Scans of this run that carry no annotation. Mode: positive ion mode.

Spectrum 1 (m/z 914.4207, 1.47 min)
230.113=999|301.151=554|586.246=480|667.305=473|325.150=426|297.155=408|685.315=374|396.189=365|343.160=306|657.320=269|515.208=267|497.198=262|129.102=208|568.234=207|614.279=175|439.193=168|470.188=159|541.225=157|398.130=151|596.267=148|368.155=137|640.295=133|569.254=130|586.284=129|186.124=119|315.166=116|424.219=108|285.155=107

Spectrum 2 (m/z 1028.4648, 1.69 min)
230.113=999|782.331=536|301.151=502|711.296=413|612.227=294|693.284=288|799.356=285|214.119=277|764.321=276|325.151=265|297.155=247|683.262=200|629.252=195|728.320=184|586.246=180|515.209=175|396.188=174|754.337=152|186.123=150|497.200=143|440.176=141|710.310=133|204.087=131|538.262=129|525.192=124|398.129=118|369.140=113|138.055=110

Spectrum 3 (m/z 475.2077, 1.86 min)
220.097=999|238.107=599|121.065=466|221.100=66|239.111=41|138.091=33|129.102=28|122.068=18|110.071=13

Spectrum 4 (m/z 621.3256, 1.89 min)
407.229=999|213.123=510|310.176=351|408.232=118|195.113=94|126.055=61|129.102=39|214.127=29|116.071=28|312.155=26|311.180=25|167.118=24|310.140=22|215.103=21|187.108=19|381.214=16|409.208=16|231.097=16|213.087=13|121.065=12|110.071=12|322.176=11|136.076=10

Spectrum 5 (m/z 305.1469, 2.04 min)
112.076=999|305.149=320|208.097=174|259.144=104|262.155=100|287.139=45|288.134=38|158.092=29|113.079=21|162.091=20|146.096=20|259.156=19|188.071=12

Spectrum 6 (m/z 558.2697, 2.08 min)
385.164=999|403.175=343|426.191=252|230.070=147|248.080=141|297.148=117|386.168=116|253.086=89|215.139=63|315.159=57|271.097=45|129.102=42|338.174=41|290.091=36|272.080=33|404.178=32|427.193=31|343.153=27|344.182=25|313.107=24|183.149=20|212.059=20|229.155=19|211.144=18|128.107=16|116.070=15|294.112=15|201.123=13

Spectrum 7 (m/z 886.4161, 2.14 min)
670.340=999|324.155=313|437.240=183|671.343=180|653.314=126|551.282=85|227.103=82|522.219=71|409.245=62|296.125=54|296.160=52|195.113=52|573.288=50|635.304=49|569.294=40|340.186=39|608.341=38|341.181=35|534.255=34|652.331=31|552.261=30|325.158=30|217.082=29|216.098=26|393.176=25|455.249=25|654.316=25|102.055=23

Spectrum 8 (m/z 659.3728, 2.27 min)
340.161=999|358.172=740|439.230=663|457.240=465|412.219=374|429.246=301|269.124=246|341.182=174|287.135=158|323.135=135|203.139=135|313.151=114|200.103=100|299.171=98|330.177=93|538.298=90|556.309=79|271.140=76|216.098=76|370.208=71|411.235=69|422.203=67|440.229=66|511.286=66|271.176=63|341.164=62|129.102=62|359.175=56

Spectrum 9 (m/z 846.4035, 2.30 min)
632.271=999|570.234=635|323.135=615|129.102=529|341.145=406|230.077=235|614.260=231|243.145=212|226.118=211|215.139=190|344.193=181|514.195=165|633.271=153|358.172=152|553.207=151|289.085=139|263.139=139|316.186=124|403.128=122|531.223=112|615.247=110|174.058=105|571.237=104|146.063=95|229.154=88|185.129=84|552.221=79|245.114=79

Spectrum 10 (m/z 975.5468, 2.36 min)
698.346=999|797.415=794|815.425=653|627.308=571|716.357=514|340.161=507|439.230=464|680.336=448|597.299=408|498.231=372|499.253=367|341.182=365|457.240=348|609.297=331|358.173=326|427.194=324|299.172=294|510.267=278|645.321=263|615.310=257|370.209=256|779.402=248|481.240=234|556.271=231|896.484=227|699.355=192|528.278=190|914.494=189

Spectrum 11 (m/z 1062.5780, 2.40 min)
767.368=999|785.379=879|884.446=863|902.457=712|340.162=709|439.230=686|696.327=670|866.436=652|803.388=608|498.231=606|457.240=574|410.203=547|714.334=508|427.193=507|299.171=451|568.272=439|370.208=438|597.300=435|358.172=409|615.311=392|428.215=378|586.283=360|732.353=351|625.293=329|528.277=309|510.268=300|627.306=297|497.235=279

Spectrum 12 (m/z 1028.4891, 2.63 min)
1028.489=999|129.102=405|768.352=399|186.124=360|897.395=299|325.151=255|750.342=248|244.093=229|454.193=219|575.304=195|187.071=167|511.215=162|621.299=133|268.129=132|1010.478=125|518.282=116|493.204=114|297.156=97|444.208=91|426.198=83|740.357=70|769.356=69|315.166=68|898.398=55|639.310=53|915.407=53|301.114=51|761.369=49

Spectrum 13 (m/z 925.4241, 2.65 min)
539.246=999|288.119=329|482.224=200|240.098=150|315.130=133|213.123=131|540.248=123|298.104=113|354.164=97|258.109=96|155.081=80|522.219=68|712.343=67|186.087=55|464.213=53|225.123=51|257.160=46|197.129=45|713.345=42|684.348=40|521.234=40|371.192=40|495.255=36|610.319=35|285.155=33|297.119=32|102.055=31|239.150=29

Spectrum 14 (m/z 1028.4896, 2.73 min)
1028.489=999|129.102=498|768.354=409|186.124=384|325.150=285|244.093=283|454.193=281|897.391=269|575.304=237|187.071=233|511.214=212|750.342=178|621.298=150|268.129=142|426.199=123|518.282=102|315.166=95|297.156=90|769.349=72|444.208=65|740.357=64|639.310=64|1010.474=61|213.123=61|898.391=58|301.114=57|211.108=57|386.169=55

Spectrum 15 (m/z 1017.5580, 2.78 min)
698.347=999|797.415=611|627.308=564|340.162=544|716.357=535|498.231=515|815.427=505|439.230=486|427.193=442|680.335=414|499.253=404|779.408=336|341.182=330|299.172=320|609.299=318|358.172=297|370.209=288|597.300=278|457.240=274|615.310=216|410.204=214|540.276=212|481.240=204|699.352=200|510.266=200|528.276=195|412.220=194|645.317=180

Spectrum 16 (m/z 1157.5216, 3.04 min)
647.278=999|511.251=328|398.167=273|284.139=249|630.251=181|396.224=164|341.160=134|256.144=127|428.192=115|648.282=111|283.140=108|629.268=95|760.362=84|515.224=81|550.226=78|284.124=73|483.255=70|497.213=60|368.229=57|494.223=53|381.141=52|591.279=50|410.182=47|612.240=41|364.146=40|125.071=40|346.136=39|169.097=38

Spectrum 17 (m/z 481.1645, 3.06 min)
260.059=999|278.070=848|301.086=603|481.164=126|261.063=74|279.073=54|302.089=44|204.102=39|116.070=37|110.071=30|234.080=23|213.123=22|129.102=16|105.070=16|156.077=15|222.112=15|244.093=14|120.080=13|186.124=12|166.086=12|242.117=12|463.208=12|229.154=11

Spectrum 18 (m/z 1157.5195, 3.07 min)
647.278=999|398.167=364|511.251=342|284.139=288|630.251=211|396.224=180|256.144=157|283.140=152|341.161=142|428.192=113|648.283=111|629.268=100|760.359=94|483.256=78|515.224=77|494.225=76|368.230=69|284.124=69|125.071=68|410.181=66|550.224=60|611.257=58|169.097=52|497.214=51|381.141=49|266.113=47|612.242=46|466.230=44

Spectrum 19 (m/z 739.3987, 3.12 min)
398.167=999|511.251=925|229.155=503|396.223=297|483.256=262|283.140=237|284.124=226|494.224=216|381.140=205|213.123=172|213.087=139|228.134=129|266.114=123|466.229=122|169.097=111|512.255=95|399.171=94|368.229=91|353.146=89|314.171=85|185.092=83|370.172=77|186.087=72|342.238=70|414.198=67|380.155=55|116.070=55|141.102=53

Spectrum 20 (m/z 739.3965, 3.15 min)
398.167=999|511.251=815|229.155=427|507.293=264|396.224=247|483.256=219|284.124=210|213.123=200|381.141=196|283.140=189|494.223=185|466.229=128|213.087=122|367.235=112|266.114=103|314.171=100|343.162=94|399.170=93|228.134=90|169.097=88|512.254=88|339.239=84|116.070=81|342.238=77|370.173=76|353.145=74|380.156=67|141.102=53

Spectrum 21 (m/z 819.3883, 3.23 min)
344.181=999|211.144=883|377.146=703|183.149=567|263.102=443|235.108=319|247.129=158|186.123=148|476.214=140|359.134=101|213.124=95|448.219=87|431.191=74|345.185=70|349.150=67|409.207=62|120.081=59|376.222=55|262.118=51|197.128=47|443.248=44|389.182=40|326.171=40|381.212=37|212.147=37|214.118=37|508.276=33|169.097=30

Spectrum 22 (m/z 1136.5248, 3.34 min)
825.435=999|397.208=659|284.124=570|496.277=430|369.213=239|826.436=162|625.318=143|923.407=141|610.318=129|155.081=121|312.155=106|429.234=99|468.282=99|478.265=98|593.292=90|201.123=84|301.150=72|807.423=71|709.389=64|300.155=62|398.212=50|330.166=50|497.278=49|542.316=48|342.203=48|449.202=45|186.123=42|607.309=37

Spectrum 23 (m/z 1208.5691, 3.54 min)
1208.569=999|512.209=122|1022.489=41|415.194=33|879.433=28|281.731=25|644.456=25|592.233=24|293.769=23|220.229=22|178.895=20

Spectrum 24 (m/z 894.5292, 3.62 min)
680.398=999|468.245=639|567.314=633|226.119=594|339.203=520|581.329=470|652.403=315|779.466=292|438.271=234|325.187=162|101.071=155|681.401=154|751.471=127|539.319=114|568.317=98|410.277=91|243.134=89|455.286=87|663.371=86|342.202=83|553.334=81|197.128=80|371.193=78|549.303=77|666.380=75|662.388=75|734.446=74|780.470=72

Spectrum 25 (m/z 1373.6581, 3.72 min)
229.155=999|440.250=463|212.103=453|534.219=381|934.413=151|516.208=148|605.255=112|821.330=107|343.197=104|916.400=99|167.081=98|647.301=73|803.318=70|498.197=68|553.333=67|315.379=66|767.293=57|315.393=57|748.347=55|423.223=52|401.182=52|906.417=51|314.150=50|185.092=49|184.108=48|350.134=48|889.387=48|601.258=46

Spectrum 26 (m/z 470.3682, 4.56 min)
117.091=999|175.133=464|233.175=115|115.075=93|123.041=67|425.309=67|209.078=66|118.094=52|251.185=52|229.154=46|158.117=42|113.059=40|291.217=34|311.146=29|101.060=26|193.144=26|137.057=25|223.093=24|237.109=24|283.115=23|161.982=21|226.975=20|101.096=20

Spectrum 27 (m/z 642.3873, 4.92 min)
160.043=999|114.037=257|200.074=215|117.091=158|218.084=89|162.058=58|175.133=57|334.168=53|172.079=39|115.075=38|132.048=32|161.046=31|233.174=26|276.126=26|216.069=21|201.077=18|145.032=17|128.053=17|123.080=15|176.038=13|392.208=13|642.389=13|118.094=11|143.005=11|460.800=11

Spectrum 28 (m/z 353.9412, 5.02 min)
288.989=999|289.997=882|294.904=620|247.987=513|196.972=505|230.960=441|229.952=353|260.917=325|353.942=232|311.931=173|197.981=160|216.015=125|198.988=123|195.965=85|225.046=83|228.945=82|123.080=62|167.970=58|291.000=58|123.041=54|168.977=48|258.025=46|166.008=39|101.060=34|295.907=33|308.900=32|257.018=28|223.094=27

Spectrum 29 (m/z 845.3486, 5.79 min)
447.072=999|845.350=615|401.067=489|429.061=127|448.075=109|827.339=62|402.071=46|399.286=29|430.065=22|100.075=20|127.086=16|725.329=15|355.061=14|129.102=13|145.097=13|419.077=11|828.341=11|700.279=11|399.070=10|682.266=10

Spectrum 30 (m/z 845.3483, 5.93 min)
447.072=999|845.350=743|401.066=455|429.061=135|448.074=97|402.070=39|827.336=37|399.284=31|401.092=30|123.080=26|461.177=22|620.094=20|145.097=19|126.047=19|667.477=19|127.087=19|128.913=17|126.981=16|281.843=16

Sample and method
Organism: Streptomyces sp.
Mass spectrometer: Q Exactive
Study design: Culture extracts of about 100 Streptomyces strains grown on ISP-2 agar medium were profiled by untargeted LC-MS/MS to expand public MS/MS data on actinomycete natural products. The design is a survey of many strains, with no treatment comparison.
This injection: method: C18 reversed phase, positive mode DDA, Q Exactive; material: culture extract; medium: ISP-2 agar; extract: methanol; time: 14 days
Project: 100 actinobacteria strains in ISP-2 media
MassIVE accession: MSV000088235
